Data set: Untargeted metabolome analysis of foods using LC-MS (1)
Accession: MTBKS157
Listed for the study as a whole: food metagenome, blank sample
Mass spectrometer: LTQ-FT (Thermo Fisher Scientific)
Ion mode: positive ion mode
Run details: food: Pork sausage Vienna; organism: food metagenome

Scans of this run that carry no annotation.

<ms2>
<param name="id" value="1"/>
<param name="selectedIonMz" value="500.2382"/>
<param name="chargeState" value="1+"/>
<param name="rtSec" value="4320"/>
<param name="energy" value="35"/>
<Mz>241.146 275.323 334.764 359.096 369.257 392.327 411.143 428.760 432.311 438.358 442.952 456.308 457.277 462.996 467.413 471.452 481.344 482.240 483.002 484.375 490.253 491.909</Mz>
<relInt>0.35 0.78 0.53 0.69 0.50 0.31 0.56 0.54 0.37 0.32 0.80 0.70 1.00 0.38 0.41 0.47 0.58 0.88 0.37 0.60 0.43 0.48</relInt>
</ms2>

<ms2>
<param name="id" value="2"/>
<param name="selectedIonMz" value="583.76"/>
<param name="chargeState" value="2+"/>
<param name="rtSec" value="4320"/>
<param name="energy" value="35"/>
<Mz>251.131 283.258 343.208 344.294 402.322 415.310 416.280 417.265 523.227 539.446 555.379 565.396 566.422 567.437 568.394 569.339</Mz>
<relInt>0.07 0.09 1.00 0.14 0.03 0.04 0.02 0.04 0.02 0.03 0.04 0.23 0.30 0.13 0.15 0.05</relInt>
</ms2>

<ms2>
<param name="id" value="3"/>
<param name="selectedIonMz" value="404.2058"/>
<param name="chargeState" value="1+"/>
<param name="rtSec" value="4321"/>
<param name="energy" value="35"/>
<Mz>337.329 355.221 358.144 373.205 386.442 387.210</Mz>
<relInt>0.03 0.11 0.04 0.04 0.25 1.00</relInt>
</ms2>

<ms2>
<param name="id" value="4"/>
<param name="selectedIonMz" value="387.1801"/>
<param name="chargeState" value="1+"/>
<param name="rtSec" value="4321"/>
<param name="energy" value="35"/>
<Mz>113.992 118.962 127.027 137.137 145.037 167.153 187.218 202.858 226.750 235.019 244.901 263.115 265.174 274.251 281.118 283.102 285.168 323.243 337.248 338.407 355.270 366.322</Mz>
<relInt>0.09 0.12 0.18 0.08 0.09 0.12 0.12 0.07 0.13 0.17 0.11 0.29 0.66 0.89 1.00 0.13 0.05 0.13 0.12 0.06 0.13 0.06</relInt>
</ms2>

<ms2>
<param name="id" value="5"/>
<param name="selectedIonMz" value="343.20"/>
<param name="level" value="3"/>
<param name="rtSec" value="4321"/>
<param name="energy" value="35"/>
<Mz>283.143 284.212 297.303 299.026 325.185</Mz>
<relInt>1.00 0.28 0.05 0.02 0.06</relInt>
</ms2>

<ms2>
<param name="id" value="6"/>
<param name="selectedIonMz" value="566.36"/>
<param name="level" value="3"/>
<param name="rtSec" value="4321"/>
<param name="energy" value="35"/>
<Mz>283.202 325.296 343.199 367.087 385.309 397.158 399.597 400.314 401.424 473.270 488.380 491.808 506.332 507.400 522.420 524.451 530.261 538.414 539.255 548.254 549.275 551.343</Mz>
<relInt>0.07 0.05 0.71 0.04 0.04 0.11 0.06 0.23 0.39 0.04 0.09 0.05 0.13 0.05 0.13 0.11 0.18 0.56 0.05 1.00 0.17 0.14</relInt>
</ms2>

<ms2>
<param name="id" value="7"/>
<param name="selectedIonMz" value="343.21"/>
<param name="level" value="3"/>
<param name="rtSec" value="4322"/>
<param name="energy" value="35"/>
<Mz>283.157 284.173 285.384 297.158 325.271</Mz>
<relInt>1.00 0.35 0.03 0.04 0.07</relInt>
</ms2>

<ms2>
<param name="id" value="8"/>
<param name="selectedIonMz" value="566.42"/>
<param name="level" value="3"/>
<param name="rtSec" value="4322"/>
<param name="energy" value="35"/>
<Mz>343.204 344.161 385.251 397.261 398.281 400.228 401.326 402.420 477.326 488.513 494.250 506.394 507.803 522.176 524.453 530.476 538.399 539.336 548.409 549.361 550.769 551.449</Mz>
<relInt>0.62 0.19 0.08 0.20 0.07 0.24 0.66 0.14 0.08 0.11 0.10 0.24 0.09 0.08 0.09 0.21 0.54 0.23 1.00 0.36 0.11 0.13</relInt>
</ms2>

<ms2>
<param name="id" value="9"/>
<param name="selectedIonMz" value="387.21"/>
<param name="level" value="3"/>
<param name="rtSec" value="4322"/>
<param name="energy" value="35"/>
<Mz>127.003 128.959 145.011 214.815 221.073 223.082 245.267 262.976 265.214 281.080 301.392 360.172 369.150 373.256</Mz>
<relInt>0.17 0.03 0.02 0.11 0.06 0.04 0.06 0.37 0.07 1.00 0.04 0.02 0.03 0.07</relInt>
</ms2>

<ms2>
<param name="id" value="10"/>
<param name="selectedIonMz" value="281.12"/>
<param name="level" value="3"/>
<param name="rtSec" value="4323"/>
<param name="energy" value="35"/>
<Mz>97.049 144.613 214.522 233.176 263.106</Mz>
<relInt>0.04 0.05 0.04 0.19 1.00</relInt>
</ms2>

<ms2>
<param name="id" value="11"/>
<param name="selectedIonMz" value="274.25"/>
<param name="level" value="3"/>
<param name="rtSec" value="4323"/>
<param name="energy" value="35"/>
<Mz>97.963 116.563 135.071 145.059 152.077 160.878 185.047 203.055 256.266</Mz>
<relInt>0.08 0.04 1.00 0.07 0.11 0.06 0.29 0.37 0.11</relInt>
</ms2>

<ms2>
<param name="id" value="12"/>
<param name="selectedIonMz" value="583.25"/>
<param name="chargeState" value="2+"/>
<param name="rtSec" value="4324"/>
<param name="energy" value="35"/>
<Mz>251.077 283.118 284.215 343.183 344.212 400.301 402.315 415.349 417.271 523.183 539.413 555.398 565.391 566.349 567.373 568.344 569.368</Mz>
<relInt>0.06 0.10 0.03 1.00 0.12 0.02 0.03 0.02 0.03 0.03 0.04 0.06 0.19 0.30 0.04 0.18 0.04</relInt>
</ms2>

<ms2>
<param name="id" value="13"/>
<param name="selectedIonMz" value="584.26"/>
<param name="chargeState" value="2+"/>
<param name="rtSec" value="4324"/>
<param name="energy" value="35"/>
<Mz>251.125 283.146 284.169 343.181 344.272 345.245 402.391 415.350 416.228 417.265 539.426 555.359 556.306 565.323 566.377 567.324 568.342 569.382</Mz>
<relInt>0.05 0.07 0.03 1.00 0.17 0.03 0.03 0.04 0.03 0.03 0.02 0.04 0.02 0.13 0.40 0.11 0.16 0.06</relInt>
</ms2>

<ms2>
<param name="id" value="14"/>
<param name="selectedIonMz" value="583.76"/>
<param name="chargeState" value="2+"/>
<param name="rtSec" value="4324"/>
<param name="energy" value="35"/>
<Mz>251.118 283.139 284.254 343.211 344.276 402.300 415.360 416.356 417.354 418.348 539.483 555.325 556.372 565.343 566.354 567.404 568.360 569.385</Mz>
<relInt>0.07 0.08 0.03 1.00 0.16 0.02 0.03 0.03 0.05 0.02 0.04 0.05 0.02 0.18 0.33 0.12 0.17 0.06</relInt>
</ms2>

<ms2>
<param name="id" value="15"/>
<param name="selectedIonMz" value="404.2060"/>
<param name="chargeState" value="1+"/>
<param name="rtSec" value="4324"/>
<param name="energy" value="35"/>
<Mz>333.257 355.249 368.773 387.036</Mz>
<relInt>0.02 0.06 0.03 1.00</relInt>
</ms2>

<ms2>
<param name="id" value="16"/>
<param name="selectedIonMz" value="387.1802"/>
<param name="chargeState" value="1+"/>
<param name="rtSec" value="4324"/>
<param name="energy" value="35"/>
<Mz>113.937 118.998 126.991 136.945 144.812 202.980 214.905 233.106 244.970 262.989 265.097 274.161 281.131 283.100 298.776 326.212 327.034 355.156 368.400 369.280 371.299</Mz>
<relInt>0.06 0.09 0.16 0.02 0.08 0.05 0.04 0.20 0.11 0.57 0.24 0.62 1.00 0.02 0.02 0.04 0.03 0.04 0.09 0.31 0.03</relInt>
</ms2>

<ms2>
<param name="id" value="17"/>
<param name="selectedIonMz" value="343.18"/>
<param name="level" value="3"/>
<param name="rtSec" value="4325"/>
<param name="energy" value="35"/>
<Mz>269.241 283.133 284.076 285.245 297.243 325.248</Mz>
<relInt>0.02 1.00 0.30 0.02 0.04 0.07</relInt>
</ms2>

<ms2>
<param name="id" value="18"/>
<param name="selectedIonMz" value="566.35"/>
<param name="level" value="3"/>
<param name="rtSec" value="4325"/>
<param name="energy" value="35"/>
<Mz>325.185 343.241 344.391 385.301 400.350 401.363 402.175 462.198 488.298 493.217 504.254 506.425 520.521 522.427 524.494 531.352 536.316 538.381 548.252 549.367 550.451 551.369</Mz>
<relInt>0.06 0.36 0.09 0.07 0.41 0.33 0.04 0.06 0.04 0.06 0.04 0.11 0.08 0.10 0.07 0.07 0.04 0.29 1.00 0.19 0.05 0.05</relInt>
</ms2>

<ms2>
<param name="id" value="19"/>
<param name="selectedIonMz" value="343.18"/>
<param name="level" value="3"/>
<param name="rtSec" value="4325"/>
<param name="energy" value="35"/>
<Mz>237.147 283.163 284.135 285.088 297.106 325.266 326.304</Mz>
<relInt>0.03 1.00 0.35 0.03 0.03 0.08 0.02</relInt>
</ms2>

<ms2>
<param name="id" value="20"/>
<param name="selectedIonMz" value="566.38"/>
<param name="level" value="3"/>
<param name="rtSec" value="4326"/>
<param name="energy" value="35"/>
<Mz>236.302 283.257 343.145 344.221 383.345 384.160 385.310 400.192 401.299 402.346 478.324 488.198 506.388 522.522 523.219 524.378 530.422 538.406 539.409 548.376 549.324 551.444</Mz>
<relInt>0.08 0.09 0.49 0.25 0.09 0.11 0.07 0.20 0.62 0.11 0.09 0.09 0.22 0.15 0.09 0.18 0.16 0.45 0.08 1.00 0.31 0.15</relInt>
</ms2>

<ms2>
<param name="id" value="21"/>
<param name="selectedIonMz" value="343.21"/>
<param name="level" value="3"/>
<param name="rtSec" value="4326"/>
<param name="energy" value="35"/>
<Mz>237.186 283.139 284.137 285.220 297.188 325.174</Mz>
<relInt>0.02 1.00 0.41 0.04 0.06 0.08</relInt>
</ms2>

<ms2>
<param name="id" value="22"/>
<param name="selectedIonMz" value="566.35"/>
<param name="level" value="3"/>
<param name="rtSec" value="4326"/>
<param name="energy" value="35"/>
<Mz>251.218 282.940 343.213 344.273 385.257 400.198 401.383 402.249 478.369 488.142 489.531 506.246 507.461 522.446 524.349 530.379 531.517 538.383 539.356 548.303 549.302 551.242</Mz>
<relInt>0.05 0.07 0.48 0.09 0.12 0.14 0.32 0.06 0.04 0.06 0.05 0.17 0.06 0.12 0.11 0.10 0.07 0.34 0.17 1.00 0.35 0.05</relInt>
</ms2>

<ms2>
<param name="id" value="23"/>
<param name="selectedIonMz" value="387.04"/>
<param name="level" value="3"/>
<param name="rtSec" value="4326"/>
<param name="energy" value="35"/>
<Mz>137.074 203.233 229.190 232.830 249.144 262.721 265.176 281.105 301.148 331.469 344.399 345.042 368.991</Mz>
<relInt>0.55 0.34 0.61 0.32 0.09 0.95 0.08 1.00 0.32 0.21 0.45 0.69 0.19</relInt>
</ms2>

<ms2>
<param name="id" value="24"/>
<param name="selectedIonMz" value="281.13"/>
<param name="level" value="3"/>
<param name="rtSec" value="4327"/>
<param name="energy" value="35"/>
<Mz>96.954 109.041 118.946 126.959 137.092 144.930 214.765 233.107 245.010 263.133</Mz>
<relInt>0.19 0.06 0.40 0.18 0.05 0.19 0.03 0.14 0.05 1.00</relInt>
</ms2>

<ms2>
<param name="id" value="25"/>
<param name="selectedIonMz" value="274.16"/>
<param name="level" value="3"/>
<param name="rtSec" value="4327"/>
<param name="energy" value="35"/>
<Mz>135.061 137.911 160.955 174.931 203.025</Mz>
<relInt>1.00 0.04 0.04 0.04 0.33</relInt>
</ms2>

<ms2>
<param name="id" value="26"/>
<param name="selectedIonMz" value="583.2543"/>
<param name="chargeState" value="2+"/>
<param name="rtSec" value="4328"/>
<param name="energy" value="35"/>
<Mz>251.158 283.220 284.176 343.198 344.198 402.224 415.323 416.388 418.344 523.468 555.375 556.366 565.356 566.356 567.355 568.347 569.355</Mz>
<relInt>0.06 0.07 0.03 1.00 0.17 0.02 0.03 0.02 0.02 0.03 0.04 0.02 0.17 0.33 0.11 0.18 0.07</relInt>
</ms2>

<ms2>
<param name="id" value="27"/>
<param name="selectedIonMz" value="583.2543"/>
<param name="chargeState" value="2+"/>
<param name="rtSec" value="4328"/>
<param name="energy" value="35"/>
<Mz>251.271 283.127 284.204 343.180 344.188 345.260 415.199 416.354 417.299 523.326 539.404 555.440 565.342 566.346 567.358 568.370 569.298</Mz>
<relInt>0.04 0.06 0.02 1.00 0.19 0.02 0.05 0.03 0.03 0.02 0.03 0.04 0.13 0.33 0.14 0.17 0.06</relInt>
</ms2>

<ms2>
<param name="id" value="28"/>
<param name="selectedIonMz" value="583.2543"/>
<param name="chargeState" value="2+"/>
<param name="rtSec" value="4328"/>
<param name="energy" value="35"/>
<Mz>223.044 251.110 252.190 283.179 284.131 343.202 344.218 345.196 415.210 416.238 417.286 418.332 524.409 539.400 555.297 556.405 565.396 566.359 567.302 568.371 569.346 570.373</Mz>
<relInt>0.02 0.06 0.03 0.10 0.06 1.00 0.56 0.07 0.03 0.05 0.05 0.03 0.03 0.02 0.03 0.05 0.08 0.34 0.32 0.18 0.21 0.04</relInt>
</ms2>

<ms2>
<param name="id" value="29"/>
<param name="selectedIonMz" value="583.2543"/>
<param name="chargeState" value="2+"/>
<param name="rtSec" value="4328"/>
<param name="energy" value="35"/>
<Mz>251.185 252.248 283.290 284.164 343.224 344.229 345.225 346.148 416.373 417.302 418.267 419.253 524.374 525.330 540.412 556.393 565.271 566.387 567.366 568.333 569.261 570.343</Mz>
<relInt>0.05 0.03 0.10 0.07 1.00 0.93 0.24 0.03 0.07 0.04 0.05 0.03 0.05 0.03 0.05 0.06 0.05 0.35 0.57 0.27 0.29 0.09</relInt>
</ms2>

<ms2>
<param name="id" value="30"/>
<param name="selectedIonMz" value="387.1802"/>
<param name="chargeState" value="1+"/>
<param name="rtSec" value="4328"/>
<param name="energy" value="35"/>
<Mz>100.109 114.004 118.876 127.014 137.074 203.157 223.173 233.064 244.987 263.141 265.041 274.207 281.118 300.346 301.176 346.235 369.205</Mz>
<relInt>0.04 0.12 0.04 0.19 0.04 0.06 0.03 0.22 0.07 0.60 0.19 0.98 1.00 0.02 0.03 0.04 0.50</relInt>
</ms2>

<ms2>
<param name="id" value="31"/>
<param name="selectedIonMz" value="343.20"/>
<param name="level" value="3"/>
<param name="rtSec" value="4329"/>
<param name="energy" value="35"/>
<Mz>283.167 284.117 285.198 297.176 325.251</Mz>
<relInt>1.00 0.34 0.05 0.03 0.07</relInt>
</ms2>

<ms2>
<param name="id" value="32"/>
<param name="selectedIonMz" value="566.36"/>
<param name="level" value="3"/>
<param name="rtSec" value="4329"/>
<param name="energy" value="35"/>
<Mz>343.142 344.226 385.267 400.283 401.280 402.185 426.487 435.351 477.427 488.439 489.498 504.393 506.275 523.758 524.491 530.192 537.318 538.363 548.302 549.334 550.267 551.305</Mz>
<relInt>0.55 0.10 0.10 0.21 0.53 0.07 0.07 0.06 0.06 0.13 0.06 0.10 0.11 0.12 0.11 0.12 0.08 0.28 1.00 0.24 0.10 0.07</relInt>
</ms2>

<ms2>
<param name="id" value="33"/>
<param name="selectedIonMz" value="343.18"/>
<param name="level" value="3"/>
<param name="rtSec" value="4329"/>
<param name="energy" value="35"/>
<Mz>237.261 283.120 284.103 285.212 297.231 299.188 325.173</Mz>
<relInt>0.02 1.00 0.32 0.04 0.06 0.02 0.06</relInt>
</ms2>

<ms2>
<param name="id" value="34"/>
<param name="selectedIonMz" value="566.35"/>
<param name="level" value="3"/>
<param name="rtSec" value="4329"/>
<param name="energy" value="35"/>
<Mz>276.274 343.294 383.332 385.251 397.187 400.268 401.268 452.412 478.576 488.443 493.352 505.502 506.353 507.344 522.365 524.426 530.368 538.259 539.334 548.298 549.426 551.338</Mz>
<relInt>0.04 0.53 0.07 0.09 0.04 0.36 0.56 0.05 0.05 0.05 0.05 0.07 0.11 0.11 0.05 0.09 0.08 0.40 0.07 1.00 0.38 0.08</relInt>
</ms2>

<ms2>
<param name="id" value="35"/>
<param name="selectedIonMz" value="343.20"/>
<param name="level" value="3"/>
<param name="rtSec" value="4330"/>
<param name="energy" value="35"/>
<Mz>283.155 284.183 285.289 297.186 325.110 326.230</Mz>
<relInt>1.00 0.67 0.12 0.05 0.07 0.03</relInt>
</ms2>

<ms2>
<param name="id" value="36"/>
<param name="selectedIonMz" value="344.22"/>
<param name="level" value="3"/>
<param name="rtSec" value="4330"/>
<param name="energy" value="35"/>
<Mz>238.174 252.224 280.204 283.095 284.128 285.193 298.342 326.309 327.297</Mz>
<relInt>0.03 0.03 0.02 0.16 1.00 0.25 0.05 0.08 0.03</relInt>
</ms2>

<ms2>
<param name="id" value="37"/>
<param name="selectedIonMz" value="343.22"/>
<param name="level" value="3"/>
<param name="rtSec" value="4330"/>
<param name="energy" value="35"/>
<Mz>237.089 283.143 284.132 285.150 297.218 298.162 299.239 325.323 326.301</Mz>
<relInt>0.02 1.00 0.91 0.16 0.03 0.02 0.02 0.03 0.05</relInt>
</ms2>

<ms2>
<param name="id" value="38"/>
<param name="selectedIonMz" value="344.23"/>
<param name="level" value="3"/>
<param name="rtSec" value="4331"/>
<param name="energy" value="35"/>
<Mz>280.192 283.294 284.132 285.213 286.288 298.178 325.751 326.397</Mz>
<relInt>0.03 0.18 1.00 0.35 0.06 0.07 0.02 0.06</relInt>
</ms2>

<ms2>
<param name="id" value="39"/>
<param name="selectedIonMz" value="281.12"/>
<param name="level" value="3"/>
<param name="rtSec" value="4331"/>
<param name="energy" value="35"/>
<Mz>96.973 119.038 127.028 136.983 144.771 214.711 233.232 245.281 263.040</Mz>
<relInt>0.18 0.24 0.08 0.10 0.33 0.29 0.07 0.06 1.00</relInt>
</ms2>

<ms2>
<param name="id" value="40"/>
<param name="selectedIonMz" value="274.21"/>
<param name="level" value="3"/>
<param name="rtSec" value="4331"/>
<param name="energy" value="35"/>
<Mz>83.981 98.008 123.839 134.923 138.105 139.037 157.220 161.268 175.254 185.075 203.093 237.468</Mz>
<relInt>0.04 0.04 0.21 1.00 0.07 0.04 0.07 0.16 0.06 0.02 0.49 0.04</relInt>
</ms2>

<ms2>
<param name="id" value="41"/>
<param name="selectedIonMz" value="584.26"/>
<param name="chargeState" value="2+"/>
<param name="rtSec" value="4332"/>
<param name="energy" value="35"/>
<Mz>251.155 283.144 284.169 343.185 344.208 345.239 415.255 416.300 417.343 418.261 523.564 539.455 555.478 565.473 566.371 567.463 568.334 569.342</Mz>
<relInt>0.05 0.08 0.03 1.00 0.22 0.02 0.04 0.02 0.02 0.02 0.02 0.04 0.06 0.18 0.34 0.14 0.17 0.08</relInt>
</ms2>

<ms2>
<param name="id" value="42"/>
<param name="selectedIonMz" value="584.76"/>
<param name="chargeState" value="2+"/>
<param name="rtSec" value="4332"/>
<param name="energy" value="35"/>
<Mz>251.208 252.234 283.152 284.142 285.174 343.201 344.190 345.324 402.319 415.390 416.289 417.316 418.383 555.405 556.404 565.368 566.386 567.383 568.379 569.337 570.464</Mz>
<relInt>0.05 0.04 0.08 0.05 0.02 1.00 0.64 0.08 0.02 0.05 0.04 0.03 0.03 0.03 0.05 0.08 0.31 0.35 0.16 0.20 0.04</relInt>
</ms2>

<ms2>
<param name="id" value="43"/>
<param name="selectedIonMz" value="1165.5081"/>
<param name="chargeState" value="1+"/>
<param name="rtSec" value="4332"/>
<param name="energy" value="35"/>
<Mz>343.220 495.341 566.362 583.380</Mz>
<relInt>0.02 0.02 0.04 1.00</relInt>
</ms2>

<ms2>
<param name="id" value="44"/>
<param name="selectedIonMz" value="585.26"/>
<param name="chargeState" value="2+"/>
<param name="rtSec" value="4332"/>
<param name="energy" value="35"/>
<Mz>251.117 252.140 283.152 284.084 343.179 344.190 345.201 402.307 415.398 416.359 417.380 418.349 524.403 540.363 556.444 557.442 565.468 566.342 567.333 568.379 569.339 570.340</Mz>
<relInt>0.05 0.05 0.08 0.06 1.00 0.96 0.24 0.03 0.04 0.07 0.03 0.06 0.04 0.04 0.10 0.04 0.05 0.33 0.63 0.30 0.28 0.10</relInt>
</ms2>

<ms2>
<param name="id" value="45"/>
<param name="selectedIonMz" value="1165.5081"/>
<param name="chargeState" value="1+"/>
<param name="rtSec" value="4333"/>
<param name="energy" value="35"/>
<Mz>343.308 566.389 583.338</Mz>
<relInt>0.02 0.03 1.00</relInt>
</ms2>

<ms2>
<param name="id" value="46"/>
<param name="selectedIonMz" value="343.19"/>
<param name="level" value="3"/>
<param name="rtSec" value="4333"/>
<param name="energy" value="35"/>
<Mz>237.231 283.114 284.203 285.286 297.228 325.193 326.076</Mz>
<relInt>0.02 1.00 0.34 0.03 0.04 0.04 0.02</relInt>
</ms2>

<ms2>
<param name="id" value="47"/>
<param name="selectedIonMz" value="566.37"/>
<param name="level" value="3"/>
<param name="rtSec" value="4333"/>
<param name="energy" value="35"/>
<Mz>325.430 343.213 344.265 383.157 385.296 399.385 400.247 401.334 402.449 413.147 488.481 493.524 505.330 507.342 524.412 530.497 531.271 538.386 539.399 548.297 549.404 551.498</Mz>
<relInt>0.07 0.40 0.12 0.12 0.09 0.11 0.22 0.30 0.11 0.08 0.11 0.09 0.07 0.12 0.11 0.07 0.10 0.39 0.19 1.00 0.55 0.11</relInt>
</ms2>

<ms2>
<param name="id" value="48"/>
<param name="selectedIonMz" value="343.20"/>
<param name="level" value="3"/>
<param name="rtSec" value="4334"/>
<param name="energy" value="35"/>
<Mz>283.138 284.128 285.195 297.195 298.205 325.093 326.217</Mz>
<relInt>1.00 0.60 0.11 0.05 0.02 0.08 0.05</relInt>
</ms2>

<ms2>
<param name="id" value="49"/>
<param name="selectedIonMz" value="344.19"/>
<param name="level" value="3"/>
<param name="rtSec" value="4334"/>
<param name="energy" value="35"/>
<Mz>238.052 280.180 283.136 284.175 285.121 298.248 326.226</Mz>
<relInt>0.03 0.04 0.14 1.00 0.34 0.07 0.06</relInt>
</ms2>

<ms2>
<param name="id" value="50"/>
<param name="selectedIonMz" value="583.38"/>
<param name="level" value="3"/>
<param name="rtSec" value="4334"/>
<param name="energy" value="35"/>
<Mz>251.147 283.228 343.210 415.342 416.386 418.430 523.401 539.208 555.331 565.266 566.407 568.415</Mz>
<relInt>0.05 0.10 1.00 0.04 0.03 0.02 0.03 0.02 0.03 0.15 0.30 0.24</relInt>
</ms2>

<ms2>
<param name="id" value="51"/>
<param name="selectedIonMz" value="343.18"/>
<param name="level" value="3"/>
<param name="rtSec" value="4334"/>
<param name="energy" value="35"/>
<Mz>236.968 238.159 283.122 284.134 285.242 297.229 298.205 325.259 326.227</Mz>
<relInt>0.02 0.02 1.00 0.88 0.15 0.07 0.02 0.07 0.06</relInt>
</ms2>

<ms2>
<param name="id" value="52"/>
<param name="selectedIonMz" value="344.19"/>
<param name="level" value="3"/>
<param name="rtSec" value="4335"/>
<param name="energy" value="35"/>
<Mz>238.357 283.132 284.145 285.148 286.189 298.262 316.199 326.115</Mz>
<relInt>0.03 0.16 1.00 0.37 0.04 0.03 0.03 0.08</relInt>
</ms2>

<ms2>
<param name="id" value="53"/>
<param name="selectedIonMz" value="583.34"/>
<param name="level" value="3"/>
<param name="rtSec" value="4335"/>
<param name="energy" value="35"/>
<Mz>251.164 283.183 343.186 344.264 400.379 402.526 415.485 417.456 495.400 510.312 523.310 539.625 555.492 565.348 566.368 568.275</Mz>
<relInt>0.06 0.09 1.00 0.07 0.02 0.03 0.08 0.03 0.02 0.03 0.04 0.03 0.06 0.12 0.32 0.23</relInt>
</ms2>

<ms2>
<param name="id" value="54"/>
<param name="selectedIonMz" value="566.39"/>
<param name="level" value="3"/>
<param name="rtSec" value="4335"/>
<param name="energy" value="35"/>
<Mz>274.369 307.402 325.355 342.646 343.308 356.436 367.364 383.340 384.302 400.231 401.261 475.557 488.381 490.454 505.564 524.188 530.694 538.252 546.146 548.284 551.391 552.245</Mz>
<relInt>0.07 0.14 0.20 0.19 1.00 0.10 0.16 0.11 0.08 0.55 0.97 0.07 0.15 0.09 0.07 0.11 0.18 0.70 0.23 0.87 0.10 0.09</relInt>
</ms2>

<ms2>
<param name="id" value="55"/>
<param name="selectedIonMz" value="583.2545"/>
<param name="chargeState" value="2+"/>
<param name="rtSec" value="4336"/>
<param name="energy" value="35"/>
<Mz>223.128 251.098 252.038 283.147 284.191 343.210 344.226 345.180 415.351 416.325 417.391 418.431 524.393 540.390 555.374 556.341 565.343 566.400 567.370 568.341 569.289 570.349</Mz>
<relInt>0.02 0.07 0.04 0.09 0.04 1.00 0.58 0.08 0.05 0.05 0.03 0.05 0.03 0.03 0.02 0.04 0.08 0.38 0.36 0.15 0.15 0.05</relInt>
</ms2>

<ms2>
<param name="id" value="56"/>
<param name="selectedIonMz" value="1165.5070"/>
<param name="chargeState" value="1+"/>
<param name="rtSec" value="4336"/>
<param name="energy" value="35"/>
<Mz>343.153 568.473 583.351</Mz>
<relInt>0.03 0.02 1.00</relInt>
</ms2>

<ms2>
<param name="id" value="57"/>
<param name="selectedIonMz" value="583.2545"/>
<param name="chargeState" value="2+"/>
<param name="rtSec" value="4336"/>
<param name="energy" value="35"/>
<Mz>251.130 252.165 283.170 284.122 285.147 343.233 344.228 345.215 415.456 416.274 417.279 418.264 524.452 540.458 556.440 565.605 566.416 567.335 568.410 569.340 570.383 571.363</Mz>
<relInt>0.08 0.05 0.07 0.08 0.03 1.00 0.98 0.21 0.04 0.04 0.04 0.05 0.04 0.03 0.06 0.06 0.27 0.55 0.26 0.24 0.12 0.03</relInt>
</ms2>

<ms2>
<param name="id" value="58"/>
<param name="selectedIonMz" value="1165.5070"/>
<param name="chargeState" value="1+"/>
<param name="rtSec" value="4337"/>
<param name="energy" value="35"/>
<Mz>343.270 495.313 566.384 568.307 583.364</Mz>
<relInt>0.02 0.03 0.02 0.02 1.00</relInt>
</ms2>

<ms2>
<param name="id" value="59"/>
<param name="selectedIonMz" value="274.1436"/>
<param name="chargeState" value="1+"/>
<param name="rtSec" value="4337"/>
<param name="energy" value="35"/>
<Mz>97.986 126.087 130.937 134.958 137.125 139.043 145.000 151.916 160.962 172.984 175.117 185.201 203.093 205.068 256.175</Mz>
<relInt>0.04 0.03 0.04 1.00 0.02 0.04 0.06 0.04 0.23 0.02 0.07 0.02 0.53 0.03 0.03</relInt>
</ms2>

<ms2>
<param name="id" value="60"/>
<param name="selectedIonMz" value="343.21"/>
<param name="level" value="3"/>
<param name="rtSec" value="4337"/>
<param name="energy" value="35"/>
<Mz>237.123 283.133 284.132 285.193 297.193 298.281 299.306 325.258 326.212</Mz>
<relInt>0.03 1.00 0.71 0.12 0.04 0.04 0.02 0.06 0.03</relInt>
</ms2>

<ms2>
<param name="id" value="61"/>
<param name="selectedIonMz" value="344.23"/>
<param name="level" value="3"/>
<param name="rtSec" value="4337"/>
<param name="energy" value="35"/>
<Mz>283.261 284.131 285.206 286.180 298.192 326.115</Mz>
<relInt>0.22 1.00 0.26 0.03 0.06 0.08</relInt>
</ms2>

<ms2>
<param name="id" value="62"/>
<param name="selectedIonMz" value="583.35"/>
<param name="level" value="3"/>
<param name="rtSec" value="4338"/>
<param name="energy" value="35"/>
<Mz>251.179 283.326 343.209 415.386 417.324 539.407 555.304 565.277 566.359 568.459</Mz>
<relInt>0.06 0.07 1.00 0.06 0.04 0.02 0.04 0.12 0.25 0.17</relInt>
</ms2>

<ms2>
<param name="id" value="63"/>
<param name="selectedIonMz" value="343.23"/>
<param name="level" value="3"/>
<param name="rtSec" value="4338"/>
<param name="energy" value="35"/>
<Mz>283.160 284.124 285.235 297.292 298.223 325.193 326.238</Mz>
<relInt>1.00 0.90 0.13 0.03 0.03 0.05 0.06</relInt>
</ms2>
